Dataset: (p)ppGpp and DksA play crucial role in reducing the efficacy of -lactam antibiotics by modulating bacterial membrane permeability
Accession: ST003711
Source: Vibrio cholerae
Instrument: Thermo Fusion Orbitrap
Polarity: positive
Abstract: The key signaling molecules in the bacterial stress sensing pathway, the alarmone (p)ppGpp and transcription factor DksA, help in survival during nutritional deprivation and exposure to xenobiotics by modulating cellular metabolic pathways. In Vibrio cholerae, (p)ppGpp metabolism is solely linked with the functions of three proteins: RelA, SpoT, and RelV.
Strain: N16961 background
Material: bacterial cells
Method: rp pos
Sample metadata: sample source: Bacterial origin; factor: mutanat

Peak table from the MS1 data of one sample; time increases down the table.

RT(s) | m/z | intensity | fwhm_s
638 | 685.436 | 2.2e4 | 14
638 | 330.210 | 2.1e4 | 11
638 | 792.575 | 1.8e4 | 62
638 | 447.251 | 1.6e4 | 14
638 | 417.216 | 1.4e4 | 9
638 | 683.462 | 1.4e4 | 9
638 | 425.363 | 1.3e4 | 59
638 | 257.190 | 1.2e4 | 55
638 | 259.066 | 9.7e3 | 100
638 | 452.483 | 9.4e3 | 14
638 | 281.048 | 8.3e3 | 20
639 | 371.224 | 3.3e4 | 7
639 | 399.179 | 3.2e4 | 7
639 | 415.183 | 3.1e4 | 12
639 | 292.285 | 3.0e4 | 18
639 | 434.267 | 2.9e4 | 7
639 | 786.435 | 2.6e4 | 11
639 | 758.570 | 2.5e4 | 45
639 | 669.446 | 2.2e4 | 32
639 | 520.882 | 2.1e4 | 7
639 | 433.155 | 1.8e4 | 7
639 | 399.205 | 1.8e4 | 11
639 | 429.162 | 1.4e4 | 11
639 | 752.520 | 1.3e4 | 46
641 | 253.216 | 2.9e4 | 9
641 | 575.490 | 2.8e4 | 9
641 | 737.515 | 2.4e4 | 53
641 | 383.156 | 1.6e4 | 7
641 | 267.033 | 1.4e4 | 86
641 | 409.235 | 1.1e4 | 11
641 | 205.195 | 1.1e4 | 20
641 | 663.571 | 1.0e4 | 9
643 | 228.196 | 3.1e4 | 11
643 | 433.352 | 2.6e4 | 7
643 | 693.455 | 2.0e4 | 7
643 | 523.360 | 1.2e4 | 9
643 | 735.189 | 1.2e4 | 12
643 | 684.562 | 9.3e3 | 7
643 | 97.101 | 9.3e3 | 16
643 | 285.221 | 9.2e3 | 11
